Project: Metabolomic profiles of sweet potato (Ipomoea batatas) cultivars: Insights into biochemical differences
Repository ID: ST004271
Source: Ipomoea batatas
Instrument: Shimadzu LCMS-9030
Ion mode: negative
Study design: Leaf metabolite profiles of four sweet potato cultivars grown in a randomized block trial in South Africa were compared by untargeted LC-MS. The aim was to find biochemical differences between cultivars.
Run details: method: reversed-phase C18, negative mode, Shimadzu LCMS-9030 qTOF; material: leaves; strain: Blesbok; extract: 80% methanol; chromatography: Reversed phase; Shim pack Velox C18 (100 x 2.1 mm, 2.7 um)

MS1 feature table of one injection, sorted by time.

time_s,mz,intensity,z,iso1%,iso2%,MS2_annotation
370,721.5316,3.8e3,-,-,-,
371,557.2980,1.0e4,1,38,9,
372,807.4760,3.6e3,-,-,-,
372,711.4977,3.5e3,-,-,-,
372,723.2567,4.5e3,-,-,-,
373,715.3416,3.6e3,-,-,-,
373,773.3383,1.4e4,-,-,-,
373,722.1267,4.0e3,-,-,-,
373,712.3416,3.0e4,-,-,-,
373,721.9672,3.5e3,3,75,-,
373,789.3545,3.0e4,-,-,-,
373,722.0322,3.5e3,-,-,-,
374,675.3615,1.0e5,1,39,10,
374,713.3371,3.2e4,1,36,-,
374,721.5734,6.6e3,-,-,-,
374,723.1936,3.8e3,3,97,-,
374,722.2126,3.8e3,2,73,-,
374,723.0654,3.6e3,2,57,-,
374,721.3673,5.1e5,1,54,15,
374,711.3382,8.0e4,-,-,-,
374,771.3590,1.1e4,-,-,-,
374,738.3573,7.5e3,1,43,-,
374,722.1828,4.3e3,-,-,-,
374,723.0026,3.6e3,2,81,-,
374,397.1358,9.1e3,-,-,-,
374,775.2868,6.7e3,-,-,-,
374,721.6065,4.0e3,3,82,-,
374,415.1467,3.9e3,-,-,-,
374,809.3173,1.4e4,-,-,-,
374,790.3579,1.1e4,1,32,-,
374,721.9971,3.6e3,-,-,-,
375,723.1026,4.4e3,1,26,-,
375,722.5571,6.0e3,-,-,-,
375,774.3416,5.3e3,-,-,-,
375,723.1567,4.5e3,-,-,-,
375,772.3627,4.4e3,-,-,-,
375,675.5262,3.9e3,-,-,-,
376,777.2876,3.8e3,-,-,-,
377,779.3254,4.4e3,-,-,-,
378,557.2980,7.0e3,-,-,-,
381,808.3158,3.7e4,-,-,-,
381,722.5277,5.5e3,2,49,-,
381,793.2975,2.8e4,1,51,-,
381,807.3131,7.5e4,-,-,-,
381,721.4782,7.6e3,-,-,-,
381,721.5099,5.5e3,-,-,-,
381,776.2893,3.5e3,-,-,-,
381,810.3194,4.2e3,-,-,-,
381,721.9971,3.5e3,-,-,-,
382,675.5266,4.0e3,1,31,-,
382,805.3199,5.6e3,-,-,-,
383,795.3018,5.7e3,-,-,-,
385,575.2544,9.9e3,1,34,-,
385,733.2383,1.3e4,1,57,33,
385,528.2908,8.9e3,1,24,-,
386,819.1846,1.2e4,1,64,43,
386,721.5534,7.0e3,-,-,-,
386,527.2873,2.8e4,-,-,-,C27H43O10-
387,311.2019,1.3e4,1,26,-,C21H27O2-
387,347.1720,1.3e4,1,29,12,
388,783.2299,3.5e3,1,50,38,
388,721.5313,4.1e3,-,-,-,
389,559.8435,4.7e3,-,-,-,
389,277.2176,9.6e3,-,-,-,
389,576.3038,4.7e3,1,35,-,
389,559.9826,3.9e3,-,-,-,
389,560.2469,3.5e3,3,71,-,
390,513.3081,2.8e4,1,33,7,
390,613.2336,1.5e4,1,40,22,
390,549.2848,9.7e4,1,30,38,
390,559.6210,4.1e3,3,80,-,
390,559.3139,5.3e5,1,46,11,
390,611.2851,1.1e4,1,36,-,
390,560.4762,5.8e3,1,40,-,
390,559.9294,3.6e3,-,-,-,
390,552.2861,1.1e4,1,25,-,
390,265.1482,1.0e4,-,-,-,
390,559.8115,4.3e3,-,-,-,
390,559.6588,4.3e3,2,74,-,
390,559.6934,4.3e3,3,96,-,
390,560.1948,3.8e3,3,76,-,
391,609.3058,9.6e3,1,33,-,
392,560.4492,4.5e3,-,-,-,
392,687.2327,1.7e4,1,56,32,
392,737.2249,4.8e3,1,51,30,
392,549.4231,3.7e3,-,-,-,
393,562.3184,2.3e4,1,27,-,
393,474.2634,1.2e4,-,-,-,LPE 18:3; C23H42NO7P [M-H]-
393,713.3529,1.4e4,1,39,40,
394,677.3770,1.4e4,1,40,12,
394,773.1790,8.0e3,-,-,-,
394,809.3285,7.2e3,1,54,-,
394,795.3127,6.2e3,-,-,-,
394,791.3701,5.7e3,1,39,-,
394,723.3825,9.9e4,1,37,11,
394,775.3538,3.5e3,1,34,-,
395,774.1813,4.9e3,-,-,-,
395,560.4761,5.0e3,-,-,-,
395,518.2536,1.1e4,1,28,-,
397,130.9438,3.8e3,-,-,-,
397,560.0329,3.8e3,-,-,-,
397,631.2440,3.6e3,1,44,-,
397,559.6618,3.8e3,-,-,-,
398,559.4117,9.0e3,-,-,-,
398,559.4395,6.0e3,-,-,-,
398,559.4970,5.4e3,-,-,-,
398,559.9829,3.5e3,-,-,-,
399,502.2950,6.1e3,-,-,-,
399,561.0054,3.5e3,-,-,-,
400,723.5466,3.7e3,-,-,-,
402,646.2611,7.4e3,-,-,-,
403,645.2577,2.2e4,-,-,-,
404,529.3030,1.9e4,1,32,-,
405,578.4487,6.3e3,-,-,-,
405,579.1579,4.0e3,1,27,-,
405,578.0511,6.2e3,-,-,-,
405,577.9196,5.5e3,-,-,-,
405,577.7462,5.3e3,-,-,-,
405,297.1533,4.6e3,-,-,-,
405,578.5340,3.7e3,3,123,-,
405,629.2289,3.6e3,1,55,-,
405,577.2705,5.7e5,-,-,-,
405,577.4856,6.3e3,-,-,-,
405,578.7332,3.7e3,-,-,-,
405,578.4774,3.6e3,-,-,-,
405,578.5642,3.5e3,-,-,-,
406,577.6266,4.1e3,-,-,-,
406,578.6200,3.5e3,-,-,-,
406,578.8516,3.8e3,3,86,-,
406,578.7017,3.8e3,-,-,-,
406,578.2737,3.1e5,1,37,8,
406,577.8071,6.0e3,-,-,-,
406,578.9896,4.7e3,-,-,-,
406,578.7898,4.1e3,-,-,-,
406,594.2781,2.3e4,-,-,-,
406,578.9339,4.5e3,-,-,-,
406,579.0926,4.0e3,-,-,-,
406,579.9740,3.7e3,-,-,-,
407,677.1959,7.5e3,1,50,-,
407,577.7150,4.0e3,-,-,-,
407,579.0541,3.9e3,3,106,-,
407,578.0269,5.0e3,-,-,-,
407,577.5455,4.0e3,-,-,-,
407,577.5797,5.8e3,1,59,-,
407,577.8653,4.8e3,3,124,-,
407,577.9724,4.8e3,-,-,-,
407,577.4558,1.0e4,-,-,-,
407,577.9992,6.3e3,2,63,-,
407,578.8227,4.9e3,-,-,-,
407,578.9040,4.4e3,-,-,-,
407,577.7758,6.0e3,-,-,-,
407,579.0208,3.9e3,-,-,-,
408,578.1370,8.1e3,-,-,-,
408,577.6567,5.5e3,-,-,-,
408,577.9495,5.4e3,-,-,-,
408,578.0799,6.7e3,-,-,-,
408,595.2807,5.9e3,-,-,-,
408,579.8695,5.2e3,-,-,-,
408,579.1265,3.7e3,-,-,-,
408,593.2746,7.3e4,-,-,-,LPI 18:3; C27H47O12P [M-H]-
408,578.9603,5.4e3,-,-,-,
410,561.3293,3.9e4,-,-,-,
411,577.9011,3.6e3,-,-,-,
411,309.1745,3.8e3,-,-,-,
412,577.5163,3.7e3,-,-,-,
412,699.3826,1.7e4,1,36,10,
412,476.2790,1.5e4,-,-,-,LPE 18:2; C23H44NO7P [M-H]-
413,577.6885,4.7e3,-,-,-,
413,577.8956,4.5e3,-,-,-,
413,477.2824,4.3e3,-,-,-,
414,578.8723,4.7e3,-,-,-,
414,577.1435,3.6e4,-,-,-,
415,474.2635,2.4e4,1,29,-,
415,553.2701,8.8e3,-,-,-,
416,505.3043,1.1e4,1,35,-,
417,551.3004,4.8e3,-,-,-,
417,579.4170,4.6e3,-,-,-,
418,520.2692,2.0e4,1,32,8,C24H43NO9P-
419,593.2745,5.9e4,1,30,8,
420,504.3106,8.3e3,-,-,-,
420,505.2582,6.6e3,1,29,-,
422,432.2245,4.7e3,-,-,-,
422,725.3982,6.3e3,1,38,13,
422,577.1591,5.6e3,-,-,-,
423,443.2212,3.1e4,1,27,-,C22H36O7P-
423,431.2211,1.8e4,-,-,-,
424,499.2689,3.5e3,-,-,-,
425,564.3319,3.3e4,1,30,-,LPC 18:2; C26H50NO7P [M+HCOO]-
426,353.2008,5.0e3,-,-,-,
428,537.3290,7.6e3,1,31,-,
430,563.3444,5.1e3,-,-,-,
430,311.1689,1.9e4,-,-,-,C17H27O3S-
431,579.4302,5.4e3,-,-,-,
432,579.1539,3.8e3,-,-,-,
432,595.4425,4.4e3,1,47,-,
433,579.2857,1.6e5,1,31,12,
433,595.2902,1.6e5,1,31,7,
435,579.4487,4.7e3,-,-,-,
436,647.2731,8.7e3,-,-,-,
436,595.4365,3.9e3,-,-,-,
